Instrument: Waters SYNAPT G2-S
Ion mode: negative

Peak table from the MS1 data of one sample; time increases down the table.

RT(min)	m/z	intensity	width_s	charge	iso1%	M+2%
9.50	632.320	1.4e3	4	-	-	-
9.50	712.372	9.0e2	41	-	-	-
9.50	535.303	8.5e2	7	-	-	-
9.50	1011.541	5.6e2	9	-	-	-
9.52	610.244	2.6e3	4	-	-	-
9.52	784.513	1.7e3	6	-	-	-
9.52	805.375	1.3e3	22	-	-	-
9.52	922.488	1.1e3	59	-	-	-
9.52	464.278	9.9e2	14	-	-	-
9.52	729.381	9.2e2	37	-	-	-
9.52	900.515	7.4e2	11	-	-	-
9.52	282.252	5.9e2	12	-	-	-
9.55	709.355	3.7e3	33	-	-	-
9.55	438.263	3.0e3	5	-	-	-
9.55	497.287	2.7e3	7	-	-	-
9.55	653.300	1.3e3	7	-	-	-
9.55	892.487	1.1e3	29	-	-	-
9.55	687.543	7.3e2	15	-	-	-
9.55	596.298	7.0e2	9	-	-	-
9.55	863.554	6.4e2	9	-	-	-
9.55	789.415	5.5e2	6	-	-	-
9.57	493.292	3.5e3	6	1	29	-
9.57	999.523	1.7e3	29	1	87	-
9.57	923.478	1.1e3	30	-	-	-
9.57	782.412	9.2e2	23	-	-	-
9.57	638.330	7.8e2	7	-	-	-
9.57	833.404	7.4e2	11	-	-	-
9.57	906.462	6.6e2	9	-	-	-
9.57	894.540	6.0e2	10	-	-	-
9.58	779.396	3.4e3	35	1	52	-
9.58	622.207	2.2e3	11	-	-	-
9.58	271.228	2.0e3	7	-	-	-
9.58	917.529	9.0e2	10	-	-	-
9.58	864.420	7.8e2	18	-	-	-
9.58	925.521	7.4e2	12	-	-	-
9.58	833.443	6.9e2	7	-	-	-
9.58	860.493	5.2e2	20	-	-	-
9.60	1023.543	4.3e3	4	-	-	-
9.60	425.257	3.3e3	5	-	-	-
9.60	552.309	3.0e3	3	-	-	-
9.60	544.264	2.9e3	6	-	-	-
9.60	999.533	2.6e3	14	1	57	-
9.60	726.388	2.2e3	40	-	-	-
9.60	927.497	1.0e3	9	-	-	-
9.60	851.291	7.1e2	9	-	-	-
9.60	399.187	7.0e2	19	-	-	-
9.62	435.251	3.8e3	7	-	-	-
9.62	598.208	3.1e3	4	-	-	-
9.62	640.195	2.8e3	4	-	-	-
9.62	1025.555	1.1e3	12	-	-	-
9.62	835.423	1.0e3	47	-	-	-
9.62	895.516	6.7e2	7	-	-	-
9.62	806.379	5.8e2	17	-	-	-
9.62	935.513	5.7e2	9	-	-	-
9.63	768.395	1.1e3	49	-	-	-
9.63	803.625	9.4e2	42	-	-	-
9.63	919.480	7.6e2	10	-	-	-
9.63	738.348	5.1e2	8	-	-	-
9.65	553.313	4.3e3	11	-	-	-
9.65	824.544	3.7e3	4	-	-	-
9.65	489.276	2.3e3	8	-	-	-
9.65	811.532	1.9e3	9	-	-	-
9.65	851.453	1.6e3	22	-	-	-
9.65	1044.613	8.3e2	10	-	-	-
9.65	619.403	8.1e2	7	-	-	-
9.65	837.537	6.8e2	12	-	-	-
9.65	937.489	6.7e2	29	-	-	-
9.65	859.489	6.1e2	19	-	-	-
9.67	741.380	3.7e3	40	-	-	-
9.67	317.213	2.5e3	10	-	-	-
9.67	811.418	1.7e3	33	1	44	-
9.67	927.520	1.6e3	8	-	-	-
9.67	743.395	1.5e3	23	-	-	-
9.67	407.187	8.7e2	5	-	-	-
9.67	823.297	7.3e2	14	-	-	-
9.69	852.481	2.8e3	3	-	-	-
9.69	699.244	2.6e3	10	1	42	-
9.69	876.498	2.2e3	21	-	-	-
9.69	405.140	1.4e3	22	-	-	-
9.69	848.449	1.4e3	10	-	-	-
9.69	939.505	1.0e3	49	-	-	-
9.69	763.402	1.0e3	48	-	-	-
9.69	633.418	9.7e2	14	-	-	-
9.69	913.518	9.1e2	9	-	-	-
9.69	1013.504	8.8e2	73	-	-	-
9.69	875.464	8.1e2	13	-	-	-
9.69	953.483	7.9e2	20	-	-	-
9.69	183.012	6.1e2	5	-	-	-
9.70	852.571	2.3e3	38	-	-	-
9.70	667.306	1.7e3	12	-	-	-
9.70	850.480	1.1e3	27	-	-	-
9.70	780.563	6.2e2	21	-	-	-
9.73	828.483	3.1e3	7	-	-	-
9.73	1067.606	3.1e3	9	-	-	-
9.73	872.538	2.4e3	8	1	57	-
9.73	806.496	2.0e3	5	-	-	-
9.73	464.278	1.7e3	6	-	-	-
9.73	877.483	8.0e2	7	-	-	-
9.73	809.513	5.7e2	8	-	-	-
9.75	351.221	3.2e3	6	-	-	-
9.75	736.370	1.1e3	49	-	-	-
9.77	1043.606	2.3e3	7	-	-	-
9.77	329.249	1.8e3	4	-	-	-
9.77	1021.618	1.2e3	4	-	-	-
9.77	1015.520	9.5e2	34	-	-	-
9.77	776.398	9.3e2	35	-	-	-
9.77	985.538	8.5e2	45	-	-	-
9.77	808.433	6.2e2	12	-	-	-
9.78	848.543	4.3e3	4	-	-	-
9.78	279.233	3.8e3	8	-	-	-
9.78	594.278	1.3e3	12	-	-	-
9.78	924.475	8.8e2	14	-	-	-
9.78	680.374	7.1e2	15	-	-	-
9.78	810.402	7.0e2	9	-	-	-
9.78	852.458	6.5e2	15	-	-	-
9.80	848.427	2.6e3	15	-	-	-
9.80	270.208	2.2e3	4	-	-	-
9.80	737.385	1.4e3	34	1	61	-
9.80	811.423	1.4e3	10	-	-	-
9.80	879.508	1.0e3	16	-	-	-
9.80	927.504	8.9e2	24	-	-	-
9.80	775.402	8.2e2	32	-	-	-
9.80	940.508	5.7e2	22	-	-	-
9.82	999.520	1.5e3	25	-	-	-
9.82	654.324	1.2e3	4	-	-	-
9.82	935.471	1.0e3	10	-	-	-
9.82	501.100	9.1e2	4	-	-	-
9.82	727.398	6.7e2	22	-	-	-
9.82	796.579	6.1e2	8	-	-	-
9.82	269.211	6.0e2	4	-	-	-
9.82	836.425	5.6e2	15	-	-	-
9.83	850.557	3.7e3	80	-	-	-
9.83	395.247	2.6e3	7	-	-	-
9.83	373.202	2.2e3	30	-	-	-
9.83	417.218	1.8e3	8	-	-	-
9.83	945.496	1.3e3	18	-	-	-
9.83	548.297	1.2e3	6	-	-	-
9.83	943.495	8.9e2	16	-	-	-
9.83	895.521	7.4e2	6	-	-	-
9.83	682.357	6.8e2	6	-	-	-
9.83	983.462	6.3e2	17	-	-	-
9.83	996.500	6.0e2	29	-	-	-
9.85	363.215	4.1e3	5	-	-	-
9.85	861.438	3.7e3	31	1	51	-
9.85	852.475	9.8e2	8	-	-	-
9.85	712.375	7.2e2	11	-	-	-
9.85	746.561	6.0e2	13	-	-	-
9.85	79.958	5.4e2	16	-	-	-
9.87	221.155	3.9e3	3	-	-	-
9.87	828.570	3.6e3	95	-	-	-
9.87	321.210	3.0e3	8	-	-	-
9.87	510.283	2.8e3	8	-	-	-
9.87	911.510	1.9e3	30	1	48	-
9.87	722.516	1.0e3	14	-	-	-
9.87	899.490	9.5e2	36	-	-	-
9.87	977.483	7.6e2	31	-	-	-
9.87	928.512	6.7e2	9	-	-	-
9.87	1005.513	4.7e2	9	-	-	-
9.89	997.510	2.6e3	55	-	-	-
9.89	417.212	1.7e3	6	-	-	-
9.89	821.444	1.2e3	19	-	-	-
9.89	445.133	1.1e3	22	-	-	-
9.89	792.394	7.4e2	34	-	-	-
9.89	819.428	7.2e2	22	-	-	-
9.89	928.543	7.0e2	11	-	-	-
9.89	838.433	6.0e2	10	-	-	-
9.91	602.218	3.7e3	5	-	-	-
9.91	925.498	2.5e3	10	1	75	-
9.91	439.274	1.4e3	7	-	-	-
9.91	305.248	1.4e3	19	-	-	-
9.91	961.485	1.4e3	44	-	-	-
9.91	751.401	1.2e3	29	-	-	-
9.91	822.446	1.2e3	15	-	-	-
9.91	847.527	9.7e2	22	-	-	-
9.91	618.210	9.3e2	7	-	-	-
9.91	903.552	8.8e2	10	-	-	-
9.91	904.544	6.6e2	9	-	-	-
9.93	554.323	3.2e3	5	-	-	-
9.93	552.329	1.8e3	5	-	-	-
9.93	863.448	1.7e3	24	-	-	-
9.93	892.493	1.7e3	12	-	-	-
9.93	809.406	1.3e3	16	-	-	-
9.93	874.553	1.1e3	63	-	-	-
9.93	738.503	8.2e2	5	-	-	-
9.93	919.481	6.4e2	12	-	-	-
9.93	936.545	5.9e2	11	-	-	-
9.93	906.461	5.2e2	13	-	-	-
9.95	530.323	2.7e3	4	-	-	-
9.95	998.514	1.4e3	43	-	-	-
9.95	879.518	1.4e3	11	-	-	-
9.95	492.309	1.2e3	4	-	-	-
9.95	995.494	1.1e3	66	-	-	-
9.95	611.228	1.1e3	6	-	-	-
9.95	723.509	8.7e2	18	-	-	-
9.95	757.412	7.7e2	33	-	-	-
9.95	903.512	7.5e2	13	-	-	-
9.95	399.187	6.5e2	24	-	-	-
9.97	876.503	1.7e3	13	-	-	-
9.97	365.232	1.4e3	7	-	-	-
9.97	765.523	9.3e2	36	-	-	-
